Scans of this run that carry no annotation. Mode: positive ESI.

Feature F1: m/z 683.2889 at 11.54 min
679.477/1000,613.362/748,226.951/687,447.353/596,158.963/566,429.090/546,379.906/535,363.250/525,573.402/525,236.115/505,303.014/505,446.120/505,285.013/495,359.169/485,378.169/475,512.324/475,311.283/465,376.175/465

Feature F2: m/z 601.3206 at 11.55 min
533.456/1000,122.096/357,598.901/343,598.421/320,226.947/302,598.388/299,599.296/261,535.469/244,599.427/237,534.461/230,568.437/216,599.362/216,599.485/216,263.183/209,513.231/182,597.500/179,598.619/179,300.966/175

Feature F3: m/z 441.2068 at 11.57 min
438.506/1000,439.469/803,371.168/655,376.239/467,438.238/467,173.089/459,438.473/459,299.168/426,257.079/393,140.115/377,336.255/377,295.233/369,312.918/369,423.336/369,245.101/361,438.788/361,255.207/353,399.252/344

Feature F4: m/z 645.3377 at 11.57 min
643.359/1000,284.305/817,283.266/796,193.090/612,286.069/572,352.219/561,586.616/561,231.133/531,317.132/531,642.960/531,643.518/531,108.083/520,265.189/510,577.484/510,352.843/500,401.954/500,478.377/500,509.298/500

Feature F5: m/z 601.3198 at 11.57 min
533.454/1000,226.950/418,122.096/384,534.458/197,599.338/149,598.459/115,228.202/110,152.148/106,152.109/100,215.146/100,233.079/100,294.942/100,490.435/98,364.936/96,599.633/96,159.109/94,259.141/94,550.188/94

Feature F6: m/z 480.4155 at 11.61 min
256.262/1000,228.232/784,441.300/466,257.265/343,442.299/285,478.512/198,340.353/167,158.973/134,284.298/129,230.250/125,171.128/122,285.154/120,478.759/120,116.106/114,327.340/114,336.907/114,463.049/111,326.345/107

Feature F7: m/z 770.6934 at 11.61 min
226.952/1000,634.877/287,498.898/262,702.857/167,768.737/161,276.934/127,99.085/120,505.353/115,768.166/113,455.789/111,588.115/111,460.932/109,568.338/109,739.526/109,221.123/106,345.198/106,362.924/106,507.314/106

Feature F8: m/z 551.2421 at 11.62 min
481.264/1000,254.290/786,150.126/492,548.588/449,324.253/342,465.244/342,130.163/326,173.086/299,504.445/294,413.901/289,549.334/289,474.523/278,341.239/262,548.466/262,156.073/257,207.103/251,507.565/251,508.188/251

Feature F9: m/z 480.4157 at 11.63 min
256.263/1000,441.294/893,228.230/482,284.298/454,257.264/451,243.949/318,312.325/246,236.993/194,242.287/182,442.302/173,447.786/173,251.039/165,301.260/159,229.233/150,274.261/150,254.285/147,474.792/147,141.134/144

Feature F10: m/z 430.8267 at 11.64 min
226.952/1000,158.968/198,429.323/151,227.950/132,429.250/132,428.296/96,90.974/94,144.112/92,191.173/89,429.169/87,428.249/83,133.089/82,360.290/80,363.227/78,387.290/78,179.101/77,291.177/77,252.878/73

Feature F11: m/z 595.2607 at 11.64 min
227.200/1000,593.483/568,525.289/555,592.425/488,509.270/432,464.518/401,283.325/339,254.279/327,282.323/321,453.333/321,592.631/309,362.923/302,412.291/284,319.236/278,325.266/278,311.926/272,392.864/272,549.641/272

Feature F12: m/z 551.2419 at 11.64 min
481.260/1000,254.285/643,464.525/543,243.939/535,482.272/535,218.071/465,298.356/457,265.967/426,494.536/418,289.279/395,105.072/380,263.125/380,294.935/380,492.551/380,519.316/380,175.954/364,188.104/357,132.163/349

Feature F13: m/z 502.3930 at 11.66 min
500.514/1000,226.950/933,437.235/872,158.966/704,371.182/409,468.284/409,500.246/403,387.185/382,243.027/376,322.237/376,216.938/369,376.360/369,499.465/329,304.231/322,227.954/309,165.016/302,320.868/302,333.132/302

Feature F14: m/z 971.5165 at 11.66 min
494.568/1000,429.299/520,495.569/511,529.349/499,629.406/418,259.129/292,226.955/271,430.302/270,530.354/242,391.215/160,643.423/152,627.425/144,365.194/131,331.183/123,361.199/120,645.433/118,496.574/103,967.696/102

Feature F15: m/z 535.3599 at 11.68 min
533.453/1000,533.371/810,533.583/480,284.291/467,533.305/320,492.555/250,427.916/237,532.532/213,489.803/187,159.973/183,532.846/177,186.087/163,227.051/163,256.310/163,436.210/163,477.431/163,129.992/160,372.033/160

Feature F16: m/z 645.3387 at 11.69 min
643.528/1000,235.130/888,643.369/748,643.328/645,601.503/626,642.450/617,643.486/598,490.301/505,642.608/495,172.126/486,371.166/486,236.127/477,236.944/477,473.105/467,275.132/458,447.900/458,599.490/458,229.143/449

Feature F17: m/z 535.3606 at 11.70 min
533.451/1000,533.578/823,532.357/662,401.938/535,492.550/535,282.317/477,226.955/469,533.368/469,532.858/423,284.301/315,265.963/308,471.799/300,296.207/266,530.660/242,533.636/239,150.127/231,399.168/196,122.102/188

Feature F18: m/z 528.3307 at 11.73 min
525.125/1000,480.362/976,348.143/868,481.368/841,226.881/712,526.128/383,525.433/326,524.436/315,482.372/272,129.949/232,158.913/205,526.375/186,525.199/165,200.890/148,256.886/146,353.251/143,461.899/143,480.227/143

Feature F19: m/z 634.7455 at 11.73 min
226.880/1000,430.782/496,362.815/411,158.915/327,632.383/182,569.149/147,632.287/134,247.124/125,269.047/119,631.314/115,599.211/110,432.814/108,634.738/108,569.280/104,348.132/102,632.068/102,130.119/97,157.964/97

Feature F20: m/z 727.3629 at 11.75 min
641.071/1000,642.079/799,226.807/401,299.010/355,685.015/339,643.083/327,723.862/255,724.033/255,686.012/247,687.025/234,232.908/221,724.143/190,370.920/188,683.977/182,682.980/180,725.117/180,556.092/172,724.983/172

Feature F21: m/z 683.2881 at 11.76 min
331.978/1000,612.953/954,252.119/846,645.923/831,236.995/800,256.918/769,636.046/769,442.947/754,291.888/723,299.018/723,134.914/708,277.038/708,284.082/708,680.684/708,243.976/692,273.010/692,345.026/692,223.928/677

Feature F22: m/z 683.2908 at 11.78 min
226.810/1000,150.031/730,299.006/516,680.056/459,130.003/403,311.097/403,219.004/384,465.028/377,613.956/377,681.695/365,297.944/352,422.099/346,439.015/340,664.057/340,283.090/333,445.021/327,494.941/327,522.871/327

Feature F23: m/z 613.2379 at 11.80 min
610.982/1000,531.104/219,532.104/103,533.111/74,611.545/74,283.089/57,226.806/51,242.780/39,284.094/38,338.827/37,107.902/36,451.871/36,341.119/35,204.856/34,282.896/34,376.945/34,184.775/33,549.108/32

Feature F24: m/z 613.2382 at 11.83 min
610.980/1000,531.105/252,532.107/145,533.110/54,377.099/35,520.268/29,611.543/27,610.023/26,354.022/26,576.049/25,611.269/25,237.083/24,433.169/24,325.018/22,609.391/22,242.932/22,270.806/21,397.940/21

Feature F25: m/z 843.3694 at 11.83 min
534.935/1000,461.950/980,533.926/700,446.935/597,811.000/497,462.952/494,460.943/441,535.935/385,265.794/371,812.999/362,812.006/338,841.147/306,699.985/297,489.963/282,532.921/224,548.943/218,729.017/203,602.959/200

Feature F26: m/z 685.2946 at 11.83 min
683.003/1000,226.809/192,605.085/133,612.988/120,151.040/118,150.036/108,334.043/98,326.756/95,302.948/93,155.012/92,682.106/88,410.922/87,271.942/85,395.997/85,107.007/84,166.901/82,540.254/82,242.771/77

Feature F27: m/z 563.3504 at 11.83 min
226.810/1000,362.697/703,534.940/519,561.045/451,561.127/329,158.864/306,268.139/306,433.973/294,560.974/294,432.924/271,150.032/261,294.754/255,433.931/242,434.979/222,130.081/200,323.124/194,560.206/184,560.127/177

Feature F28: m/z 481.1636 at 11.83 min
441.018/1000,478.957/335,442.026/217,256.100/207,279.916/171,282.138/167,226.109/164,478.488/164,440.024/160,442.950/160,398.901/154,132.978/150,156.886/150,228.875/150,342.936/144,397.932/144,412.860/144,438.994/144

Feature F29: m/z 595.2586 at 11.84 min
226.822/1000,593.114/854,372.994/823,524.947/740,391.659/698,254.122/646,302.968/635,322.084/625,362.695/615,592.128/594,480.029/583,176.950/573,593.065/552,413.830/542,480.884/542,274.006/521,326.735/490,418.121/490

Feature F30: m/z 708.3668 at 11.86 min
494.953/1000,495.958/572,663.034/523,550.980/470,664.038/391,438.931/252,551.984/223,607.007/188,665.038/129,704.009/109,608.019/99,439.931/83,552.980/82,226.810/80,706.049/80,496.954/75,150.033/73,663.155/70

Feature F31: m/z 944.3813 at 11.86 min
226.807/1000,362.695/807,523.269/505,941.087/505,899.973/494,390.961/426,403.034/426,522.267/375,652.841/358,942.106/329,612.864/301,417.034/295,940.758/290,494.256/284,264.756/278,282.973/278,698.032/278,227.988/267

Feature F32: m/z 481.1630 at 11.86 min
441.019/1000,478.947/441,474.501/240,294.998/231,311.891/227,474.003/227,228.117/210,412.961/210,266.124/202,208.916/193,440.875/193,328.928/189,228.087/185,240.112/185,432.466/185,477.970/185,122.021/176,130.078/176

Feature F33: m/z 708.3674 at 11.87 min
494.954/1000,663.035/647,550.981/470,495.957/332,664.036/328,438.928/267,607.007/232,551.982/149,608.013/125,704.014/113,665.038/87,439.927/86,226.809/72,496.958/66,552.989/65,382.902/45,362.951/36,705.018/36

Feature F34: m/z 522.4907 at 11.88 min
520.247/1000,270.147/532,519.193/384,268.127/380,226.118/356,519.939/356,240.119/348,520.976/304,519.235/292,519.137/276,520.915/260,480.214/252,106.882/224,389.779/220,455.028/216,478.022/216,520.517/212,464.219/208

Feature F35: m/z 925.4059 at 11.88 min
922.010/1000,923.014/718,904.011/191,905.019/153,906.010/123,360.098/99,907.011/85,226.807/72,260.969/67,304.109/51,361.102/47,624.044/45,690.038/42,264.973/40,886.054/40,279.934/39,160.996/37,294.130/37

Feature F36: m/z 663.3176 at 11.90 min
494.953/1000,495.954/547,438.930/542,439.931/375,382.904/276,661.069/240,362.702/210,550.983/208,661.023/194,226.807/178,607.004/165,440.933/136,326.867/115,158.862/110,661.156/110,660.028/107,608.005/96,659.713/89

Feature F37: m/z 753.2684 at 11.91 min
685.001/1000,686.005/507,94.007/146,683.016/145,687.006/121,226.810/104,362.693/69,751.043/69,451.009/65,418.997/64,548.102/62,319.021/57,749.955/56,242.774/55,335.984/55,639.069/54,663.033/54,419.479/53

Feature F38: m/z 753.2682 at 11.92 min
685.004/1000,686.007/520,687.011/194,94.006/165,158.865/150,683.988/122,688.976/94,751.013/94,336.929/85,299.010/83,362.696/79,749.061/70,751.092/65,484.657/63,638.461/61,212.973/59,204.952/58,426.944/58

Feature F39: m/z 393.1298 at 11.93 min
226.809/1000,390.994/863,172.009/698,132.904/685,390.021/658,197.849/602,158.869/575,346.961/575,148.926/520,391.025/520,359.908/507,224.794/493

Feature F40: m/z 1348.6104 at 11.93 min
685.004/1000,686.009/436,1347.029/100,687.009/78,703.042/47,226.805/35,294.756/34,723.384/31,590.898/30,1011.700/30,688.016/29,381.828/29,542.610/28,728.015/27,1088.690/25,224.941/24,464.921/24,801.499/23

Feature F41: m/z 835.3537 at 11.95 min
172.971/1000,226.811/266,685.001/113,173.973/78,158.864/73,175.015/68,634.553/62,566.530/59,174.974/58,686.009/55,170.953/54,498.584/48,362.696/45,634.477/45,831.989/39,771.014/36,164.821/35,150.977/34

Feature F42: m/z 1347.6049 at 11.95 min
685.005/1000,686.013/368,687.015/197,566.539/100,430.034/87,362.695/84,1345.866/83,299.014/73,547.089/71,430.678/70,664.059/68,240.934/67,826.909/67,265.787/65,583.490/65,592.429/65,875.032/65,532.557/63

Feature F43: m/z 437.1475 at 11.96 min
434.016/1000,374.030/703,435.021/494,300.774/417,434.070/309,321.796/304,129.911/292,232.842/292,419.159/280,397.017/274,184.776/262,396.173/262,434.952/244,370.933/238,370.987/232,372.844/232,371.934/226,299.004/220

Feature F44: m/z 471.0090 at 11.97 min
172.008/1000,469.002/667,469.050/577,469.095/556,128.065/460,468.973/418,468.506/291,129.911/286,336.943/259,468.017/249,188.899/233,345.957/233,427.985/228,115.980/222,286.857/217,314.965/217,168.978/212,173.012/212

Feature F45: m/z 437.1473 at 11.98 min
434.018/1000,435.020/884,434.184/527,321.659/464,208.901/456,394.653/429,120.914/420,226.808/420,371.942/384,221.874/375,290.037/375,320.671/375,370.446/357,301.018/348,352.903/313,374.027/304,434.940/304,435.336/286

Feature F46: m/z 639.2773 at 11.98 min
636.054/1000,410.932/949,635.046/667,568.974/535,362.708/516,411.949/347,636.952/329,637.061/314,594.226/296,189.012/291,245.961/268,164.988/258,150.039/244,364.105/240,119.010/235,134.918/230,228.998/230,331.023/230

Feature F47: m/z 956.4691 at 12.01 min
590.899/1000,591.901/386,226.814/289,869.025/287,870.033/210,513.040/184,558.890/136,429.034/135,362.703/131,612.058/124,871.020/119,954.103/119,243.790/118,530.915/114,613.040/112,158.866/106,531.914/105,627.041/99

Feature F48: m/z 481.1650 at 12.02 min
441.025/1000,188.904/725,442.018/725,254.132/666,265.947/568,355.002/559,479.255/549,477.230/500,213.985/480,148.933/451,478.013/451,184.089/441,472.955/441,282.152/431,355.062/431,464.240/431,194.889/421,381.989/421

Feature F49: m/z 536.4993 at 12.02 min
534.994/1000,533.253/852,129.906/747,494.230/690,534.261/627,533.119/599,453.508/584,336.719/578,226.811/570,282.139/549,284.121/528,492.241/493,470.513/472,268.783/430,283.146/401,534.046/401,340.152/387,265.800/380

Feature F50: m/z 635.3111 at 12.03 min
410.948/1000,362.712/517,430.658/441,523.007/328,226.818/327,331.031/273,633.103/118,363.713/114,568.984/106,158.870/100,294.763/98,560.952/94,284.885/87,130.078/83,265.803/83,411.955/81,150.036/71,633.021/71

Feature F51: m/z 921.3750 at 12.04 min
623.897/1000,919.014/737,787.381/684,917.122/584,624.889/579,226.814/540,256.949/526,642.902/493,537.900/469,509.909/373,788.370/345,362.708/335,590.903/330,918.543/325,625.898/302,859.027/268,917.036/268,520.900/258

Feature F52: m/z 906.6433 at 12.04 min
226.817/1000,903.033/441,905.037/358,770.390/331,904.031/298,702.451/252,566.565/230,430.658/205,634.493/196,576.906/183,590.900/168,577.894/148,413.777/139,362.712/135,518.930/135,358.821/132,232.977/130,869.071/128

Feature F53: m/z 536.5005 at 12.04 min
533.053/1000,533.254/860,282.143/794,533.157/683,534.131/662,265.807/536,262.921/441,453.520/419,492.264/397,419.002/382,534.957/382,130.087/375,534.052/367,494.229/353,471.512/345,494.322/345,226.817/338,405.983/338

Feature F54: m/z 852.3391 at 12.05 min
834.021/1000,835.024/560,836.019/502,370.884/207,430.667/147,837.022/146,619.028/125,766.059/120,767.062/102,583.545/98,394.085/84,150.038/80,189.026/80,802.018/80,565.070/77,519.039/74,362.718/73,539.115/73

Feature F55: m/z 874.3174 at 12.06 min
226.821/1000,838.034/487,650.891/415,216.978/404,441.043/361,628.030/347,362.716/343,533.957/303,605.555/300,451.950/289,871.090/289,718.032/275,442.049/253,600.523/253,871.901/235,651.893/224,504.007/217,741.446/217

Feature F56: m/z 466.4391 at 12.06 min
226.824/1000,463.030/893,265.809/689,464.039/650,419.673/524,162.817/514,258.963/495,440.014/466,148.948/447,329.957/447,128.978/437,435.988/417,440.106/408,172.011/398,362.722/398,399.960/398,426.987/398,274.980/388

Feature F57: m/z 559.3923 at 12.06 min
557.166/1000,226.830/182,557.027/169,460.968/131,516.217/125,394.990/116,556.138/110,294.768/108,525.053/108,305.083/104,535.017/104,416.995/102,354.698/97,227.826/95,435.033/95,547.987/95,316.021/93,557.275/93

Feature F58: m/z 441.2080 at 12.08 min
438.969/1000,439.023/524,370.947/448,216.789/331,399.037/331,274.949/303,314.975/283,372.858/276,437.080/276,438.241/276,286.994/255,439.247/255,315.024/248,371.960/248,437.993/221

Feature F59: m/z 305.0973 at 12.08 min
302.929/1000,222.963/511,168.140/426,212.106/404,234.849/394,176.943/372,302.965/351

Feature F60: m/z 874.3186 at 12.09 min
226.821/1000,455.048/326,566.557/306,362.723/286,650.879/280,652.875/233,216.978/224,741.467/220,531.036/214,470.841/211,442.052/207,871.211/207,441.038/201,634.953/191,212.949/187,628.035/187,450.931/184,838.034/181

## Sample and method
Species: Cyanobacteria
Instrument: maXis
Study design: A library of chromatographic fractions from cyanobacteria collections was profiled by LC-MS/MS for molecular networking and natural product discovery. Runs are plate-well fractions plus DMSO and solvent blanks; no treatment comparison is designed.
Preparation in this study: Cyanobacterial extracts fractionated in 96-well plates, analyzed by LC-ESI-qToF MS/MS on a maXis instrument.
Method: LC-ESI-qToF MS/MS, maXis
Dataset: Cyanobacteria
